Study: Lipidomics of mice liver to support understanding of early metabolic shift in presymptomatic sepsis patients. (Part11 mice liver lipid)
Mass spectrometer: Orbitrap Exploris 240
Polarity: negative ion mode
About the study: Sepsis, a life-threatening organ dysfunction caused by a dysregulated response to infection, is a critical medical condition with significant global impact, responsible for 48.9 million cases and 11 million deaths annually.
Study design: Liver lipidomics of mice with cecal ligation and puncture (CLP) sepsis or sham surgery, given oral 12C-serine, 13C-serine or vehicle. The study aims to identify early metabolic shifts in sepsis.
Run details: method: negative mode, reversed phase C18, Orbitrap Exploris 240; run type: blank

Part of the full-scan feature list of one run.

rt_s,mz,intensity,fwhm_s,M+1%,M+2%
422,520.832,3.6e4,17,-,-
422,310.905,3.4e4,26,-,-
422,784.766,2.7e4,13,-,-
423,374.907,2.6e4,3,-,-
423,702.749,2.4e4,15,-,-
423,371.901,3.0e4,5,-,-
423,200.859,3.0e4,5,-,-
423,526.848,2.9e4,36,-,-
424,463.896,2.6e4,7,-,-
425,410.898,4.4e4,20,-,-
425,690.777,3.5e4,14,-,-
425,495.245,2.5e4,19,-,-
425,225.002,2.7e4,67,-,-
425,482.869,2.6e4,11,-,-
425,650.804,2.6e4,3,-,-
427,313.968,3.6e4,35,-,-
427,433.871,2.5e4,7,-,-
428,346.882,2.9e4,23,-,-
428,440.828,2.7e4,8,-,-
428,243.947,2.6e4,14,-,-
429,730.180,2.5e4,10,-,-
429,612.828,2.5e4,6,-,-
429,716.777,2.9e4,14,-,-
429,260.983,2.6e4,11,-,-
430,684.826,3.9e4,21,-,-
430,391.887,2.9e4,18,-,-
431,722.795,5.3e4,6,-,-
431,495.846,2.8e4,9,-,-
431,515.115,2.7e4,3,-,-
431,548.852,2.5e4,11,-,-
432,220.845,3.4e4,66,-,-
432,252.927,3.2e4,5,-,-
432,367.906,3.1e4,17,-,-
432,535.289,3.1e4,21,-,-
432,427.858,3.0e4,26,-,-
432,227.795,2.9e4,8,-,-
432,371.901,2.7e4,17,-,-
432,244.849,2.7e4,12,-,-
432,625.803,2.5e4,12,-,-
433,729.178,3.7e4,4,-,-
433,619.787,3.0e4,34,-,-
433,452.863,3.0e4,10,-,-
433,564.829,3.1e4,57,-,-
434,433.871,2.6e4,5,-,-
434,275.824,2.5e4,17,-,-
435,496.103,3.4e4,7,-,-
435,436.816,3.2e4,24,-,-
435,790.781,3.1e4,10,-,-
435,333.895,2.6e4,5,-,-
435,780.761,3.7e4,50,-,-
436,348.984,2.9e4,9,-,-
436,322.845,2.7e4,16,-,-
436,503.140,2.6e4,6,-,-
436,329.085,2.6e4,32,-,-
437,590.834,3.2e4,9,-,-
437,452.845,2.8e4,5,-,-
437,562.817,3.1e4,28,-,-
438,362.940,3.5e4,12,-,-
438,593.853,3.1e4,14,-,-
438,384.935,2.6e4,5,-,-
439,214.849,2.7e4,9,-,-
439,391.031,2.6e4,13,-,-
439,634.761,2.6e4,55,-,-
440,326.904,2.5e4,16,-,-
441,504.804,3.0e4,50,-,-
441,306.909,2.9e4,16,-,-
442,568.831,3.0e4,16,-,-
442,284.950,2.6e4,20,-,-
442,692.777,2.5e4,5,-,-
443,848.746,2.9e4,15,-,-
443,300.003,2.4e4,8,-,-
444,616.839,3.5e4,5,-,-
444,774.745,3.4e4,17,-,-
444,557.816,3.0e4,10,-,-
445,830.758,2.7e4,7,-,-
445,519.850,2.6e4,21,-,-
446,541.839,2.8e4,7,-,-
446,619.786,2.4e4,15,-,-
447,258.952,3.5e4,25,-,-
447,758.765,2.9e4,27,-,-
447,320.849,2.7e4,9,-,-
447,650.800,4.3e4,11,-,-
448,352.855,4.9e4,5,-,-
448,227.795,3.5e4,8,-,-
449,608.331,4.0e4,77,-,-
449,291.200,3.3e4,43,-,-
449,344.885,3.0e4,52,-,-
449,358.860,2.8e4,5,-,-
449,729.177,2.7e4,9,-,-
449,225.002,2.5e4,35,-,-
449,728.812,2.7e4,13,-,-
450,233.155,3.0e4,72,-,-
450,784.764,2.6e4,8,-,-
451,227.494,2.6e4,37,-,-
451,590.834,4.1e4,10,-,-
451,656.808,3.8e4,16,-,-
452,214.849,2.9e4,9,-,-
452,231.871,2.7e4,35,-,-
453,278.828,4.4e4,56,-,-
453,535.289,3.2e4,9,-,-
453,469.870,2.7e4,14,-,-
453,310.905,2.8e4,10,-,-
454,326.904,3.1e4,7,-,-
454,598.854,3.0e4,9,-,-
454,216.846,2.8e4,9,-,-
454,347.020,2.7e4,5,-,-
455,593.853,3.3e4,7,-,-
455,232.922,2.6e4,73,-,-
455,230.766,3.4e4,29,-,-
455,305.215,2.7e4,10,-,-
456,770.734,3.1e4,5,-,-
456,358.860,2.9e4,9,-,-
456,253.960,2.8e4,13,-,-
456,706.760,2.6e4,19,-,-
457,842.733,3.3e4,15,-,-
457,391.887,3.0e4,24,-,-
457,297.003,2.6e4,7,-,-
457,284.925,2.5e4,17,-,-
457,243.947,2.6e4,9,-,-
458,371.901,3.0e4,15,-,-
458,718.787,2.6e4,16,-,-
458,216.937,2.6e4,57,-,-
458,214.849,2.5e4,11,-,-
459,313.968,3.2e4,6,-,-
459,692.780,3.5e4,7,-,-
459,774.745,3.4e4,29,-,-
460,728.752,3.2e4,7,-,-
460,826.752,3.2e4,18,-,-
460,442.894,2.7e4,4,-,-
460,587.837,2.6e4,9,-,-
461,200.859,3.6e4,11,-,-
461,346.882,2.5e4,11,-,-
461,452.863,3.6e4,43,-,-
461,473.851,2.8e4,12,-,-
462,361.889,3.0e4,3,-,-
462,690.778,2.6e4,11,-,-
463,263.852,3.9e4,5,-,-
463,306.858,3.1e4,55,-,-
463,260.983,2.7e4,25,-,-
463,362.940,3.9e4,17,-,-
465,320.848,2.6e4,7,-,-
465,650.801,3.8e4,16,-,-
465,593.122,2.9e4,27,-,-
465,606.195,2.5e4,4,-,-
466,322.905,2.7e4,23,-,-
467,362.934,4.2e4,9,-,-
467,271.921,2.8e4,55,-,-
467,440.909,2.6e4,13,-,-
467,836.778,3.4e4,19,-,-
467,716.777,2.5e4,12,-,-
468,588.820,3.2e4,38,-,-
469,622.790,2.6e4,5,-,-
470,432.857,3.7e4,76,-,-
470,297.003,2.7e4,11,-,-
470,690.778,2.6e4,5,-,-
471,832.767,3.2e4,17,-,-
471,424.843,3.0e4,34,-,-
471,336.931,2.8e4,24,-,-
471,367.906,2.7e4,29,-,-
471,790.782,2.8e4,29,-,-
471,384.935,2.7e4,11,-,-
471,348.984,2.6e4,7,-,-
472,706.761,2.7e4,15,-,-
472,243.954,2.5e4,18,-,-
473,457.879,4.3e4,47,-,-
473,544.840,3.1e4,25,-,-
473,329.085,2.9e4,15,-,-
473,227.496,2.6e4,8,-,-
473,217.850,2.6e4,55,-,-
475,461.115,3.5e4,20,-,-
475,200.859,3.2e4,5,-,-
475,625.803,3.0e4,16,-,-
476,326.904,2.8e4,19,-,-
476,210.956,2.6e4,5,-,-
477,572.851,3.6e4,27,-,-
477,758.765,3.2e4,13,-,-
477,231.871,2.9e4,13,-,-
477,718.786,3.3e4,18,-,-
477,616.839,3.1e4,17,-,-
478,496.103,2.6e4,8,-,-
479,656.808,2.8e4,17,-,-
479,702.807,3.8e4,6,-,-
479,317.892,2.6e4,11,-,-
479,640.777,2.5e4,6,-,-
481,780.761,3.6e4,19,-,-
481,619.786,3.3e4,23,-,-
481,346.882,3.0e4,69,-,-
481,1033.092,4.9e4,5,-,-
481,690.778,3.6e4,5,-,-
481,212.786,2.5e4,4,-,-
482,764.781,4.1e4,25,-,-
482,476.851,2.5e4,9,-,-
483,716.778,3.0e4,14,-,-
483,1032.090,3.9e4,7,-,-
483,690.843,3.3e4,21,-,-
483,525.866,3.1e4,16,-,-
483,618.782,3.0e4,5,-,-
483,301.863,3.0e4,12,-,-
484,952.236,3.8e4,7,-,-
484,951.234,3.6e4,5,-,-
484,1030.093,3.2e4,5,96,-
484,503.140,2.9e4,16,-,-
484,348.984,2.8e4,17,-,-
484,336.931,2.8e4,13,-,-
485,619.786,3.7e4,4,-,-
485,416.879,3.1e4,6,-,-
485,318.023,2.4e4,11,-,-
485,271.921,4.4e4,28,-,-
485,728.812,3.7e4,7,-,-
485,416.074,3.0e4,16,-,-
486,433.871,3.4e4,52,-,-
486,297.003,3.0e4,22,-,-
486,427.858,2.9e4,25,-,-
486,507.293,2.6e4,3,-,-
487,440.909,3.3e4,14,-,-
487,248.849,3.0e4,58,-,-
487,326.904,2.6e4,6,-,-
487,557.816,3.6e4,80,-,-
487,258.952,3.4e4,5,-,-
487,310.905,3.1e4,11,-,-
487,985.522,2.8e4,7,-,-
487,582.817,2.7e4,4,-,-
487,340.203,2.6e4,21,-,-
487,307.897,2.5e4,7,-,-
488,273.827,5.0e4,3,-,-
488,349.944,4.8e4,9,-,-
488,512.166,4.7e4,24,-,-
488,616.224,4.5e4,14,-,-
488,1063.537,4.4e4,11,-,-
488,227.795,4.3e4,14,-,-
488,299.919,3.7e4,16,-,-
488,222.811,3.4e4,14,-,-
488,814.593,3.3e4,7,-,-
488,220.845,3.1e4,11,-,-
488,371.901,3.0e4,10,-,-
488,391.888,2.7e4,17,-,-
488,881.564,3.4e4,4,-,-
488,690.778,3.3e4,12,-,-
488,347.020,3.0e4,12,-,-
489,608.330,5.3e4,21,-,-
489,222.028,3.8e4,26,-,-
489,444.106,2.8e4,19,-,-
490,855.562,4.6e4,9,-,-
490,1125.509,3.1e4,9,-,-
490,1057.518,3.0e4,4,-,-
490,543.224,3.0e4,16,-,-
490,882.579,2.6e4,5,-,-
490,465.247,4.9e4,12,-,-
490,917.540,3.7e4,7,-,-
490,504.804,3.5e4,5,-,-
490,366.911,3.3e4,20,-,-
490,836.778,3.2e4,6,-,-
490,225.002,3.2e4,17,-,-
490,379.156,3.1e4,7,-,-
490,312.857,2.7e4,14,-,-
491,849.565,4.9e4,9,-,-
491,227.496,2.7e4,11,-,-
491,618.220,2.7e4,9,-,-
492,1064.539,3.3e4,9,-,-
492,535.288,3.1e4,18,-,-
492,482.869,2.5e4,10,-,-
492,495.243,2.5e4,9,-,-
492,351.941,3.5e4,5,-,-
492,418.072,3.2e4,11,-,-
492,618.783,2.7e4,11,-,-
494,1001.567,3.1e4,11,-,-
494,780.761,3.0e4,6,-,-
494,562.817,2.7e4,52,-,-
494,344.885,3.8e4,33,-,-
494,658.822,3.6e4,7,-,-
494,544.840,3.0e4,21,-,-
494,625.802,2.6e4,11,-,-
494,515.115,2.6e4,11,-,-
494,284.856,2.6e4,11,-,-
494,284.950,2.5e4,20,-,-
494,253.960,2.5e4,7,-,-
495,518.833,3.7e4,55,-,-
496,246.965,3.6e4,16,-,-
496,593.852,2.5e4,11,-,-
496,362.935,4.8e4,74,-,-
497,329.085,3.1e4,5,-,-
498,758.766,2.8e4,13,-,-
498,650.804,2.6e4,12,-,-
498,300.003,2.5e4,22,-,-
498,842.729,3.2e4,6,-,-
498,374.846,2.8e4,26,-,-
499,636.819,2.5e4,7,-,-
500,227.895,3.1e4,6,-,-
500,429.877,2.5e4,8,-,-
502,427.858,3.1e4,32,-,-
502,848.747,2.6e4,21,-,-
502,568.832,2.6e4,12,-,-
502,232.922,2.5e4,11,-,-
504,212.946,3.3e4,58,-,-
504,260.983,2.7e4,15,-,-
504,302.899,3.2e4,32,-,-
504,619.786,3.2e4,31,-,-
504,310.905,2.7e4,25,-,-
505,790.782,3.2e4,21,-,-
506,631.817,2.6e4,7,-,-
506,227.493,2.5e4,22,-,-
507,388.875,2.7e4,85,-,-
507,230.766,2.6e4,36,-,-
508,758.766,3.8e4,7,-,-
508,476.852,2.5e4,13,-,-
508,780.761,3.5e4,27,-,-
508,698.793,3.0e4,7,-,-
508,743.138,2.5e4,9,-,-
509,706.759,3.5e4,28,-,-
510,391.887,2.6e4,7,-,-
510,306.909,2.5e4,15,-,-
510,393.171,2.6e4,11,-,-
511,593.122,3.3e4,28,-,-
511,461.116,2.9e4,18,-,-
511,253.960,2.5e4,32,-,-
512,362.940,5.4e4,13,-,-
512,786.773,3.0e4,10,-,-
512,275.824,2.6e4,16,-,-
513,656.808,3.3e4,15,-,-
513,503.140,2.5e4,14,-,-
514,764.781,4.3e4,8,-,-
514,836.778,3.2e4,28,-,-
514,842.795,3.1e4,13,-,-
514,568.832,2.7e4,7,-,-
514,333.895,2.5e4,15,-,-
515,774.745,3.0e4,23,-,-
515,904.765,2.5e4,11,-,-
516,544.839,2.6e4,6,-,-
516,784.765,2.9e4,8,-,-
517,593.853,2.9e4,26,-,-
518,728.812,3.4e4,33,-,-
518,496.103,2.5e4,16,-,-
518,371.900,2.5e4,13,-,-
518,211.949,4.0e4,17,-,-
519,243.947,2.9e4,71,-,-
519,201.848,2.7e4,6,-,-
519,618.784,2.6e4,8,-,-
520,572.791,2.5e4,9,-,-
522,429.877,2.7e4,11,-,-
522,766.718,2.6e4,5,-,-
522,421.841,2.4e4,14,-,-
522,352.854,4.2e4,5,-,-
522,252.927,3.9e4,21,-,-
522,420.841,3.6e4,5,-,-
522,205.988,2.9e4,11,-,-
523,616.839,3.8e4,32,-,-
523,504.804,2.7e4,7,-,-
524,702.749,3.3e4,25,-,-
524,624.793,2.6e4,11,-,-
524,625.804,3.3e4,26,-,-
524,718.785,3.3e4,14,-,-
524,452.863,2.7e4,11,-,-
524,366.911,2.6e4,23,-,-
524,774.747,2.5e4,9,-,-
525,341.913,4.1e4,32,-,-
526,424.843,3.3e4,20,-,-
526,311.875,2.5e4,15,-,-
527,362.940,3.6e4,7,-,-
527,393.172,2.7e4,3,-,-
527,826.752,2.4e4,7,-,-
528,313.968,3.9e4,27,-,-
528,367.906,3.7e4,50,-,-
528,222.811,3.5e4,10,-,-
528,227.894,3.3e4,5,-,-
528,587.836,3.0e4,29,-,-
528,496.103,3.1e4,7,-,-
532,306.858,3.3e4,34,-,-
532,790.782,3.3e4,24,-,-
532,230.766,3.0e4,13,-,-
533,712.837,4.3e4,149,-,-
533,650.802,3.3e4,24,-,-
533,544.840,3.0e4,11,-,-
533,598.853,2.7e4,4,-,-
534,690.843,3.2e4,24,-,-
534,509.880,2.6e4,8,-,-
536,619.787,3.3e4,20,-,-
536,320.849,2.6e4,7,-,-
536,728.753,2.6e4,6,-,-
536,355.100,2.6e4,5,-,-
537,712.774,5.1e4,4,-,-
537,212.946,3.3e4,39,-,-
537,306.909,3.1e4,11,-,-
538,438.893,2.9e4,12,-,-
538,706.758,2.6e4,10,-,-
538,358.860,2.6e4,16,-,-
539,690.778,4.0e4,50,-,-
539,257.955,3.5e4,35,-,-
539,572.790,3.0e4,11,-,-
539,842.796,2.8e4,14,-,-
540,774.745,3.2e4,11,-,-
540,520.831,3.6e4,31,-,-
540,214.849,2.8e4,5,-,-
541,374.846,2.9e4,18,-,-
541,427.858,2.9e4,12,-,-
542,227.493,2.6e4,10,-,-
542,388.875,2.6e4,7,-,-
542,311.875,2.5e4,25,-,-
543,418.071,3.3e4,9,-,-
543,656.808,3.3e4,31,-,-
543,686.768,2.8e4,3,-,-
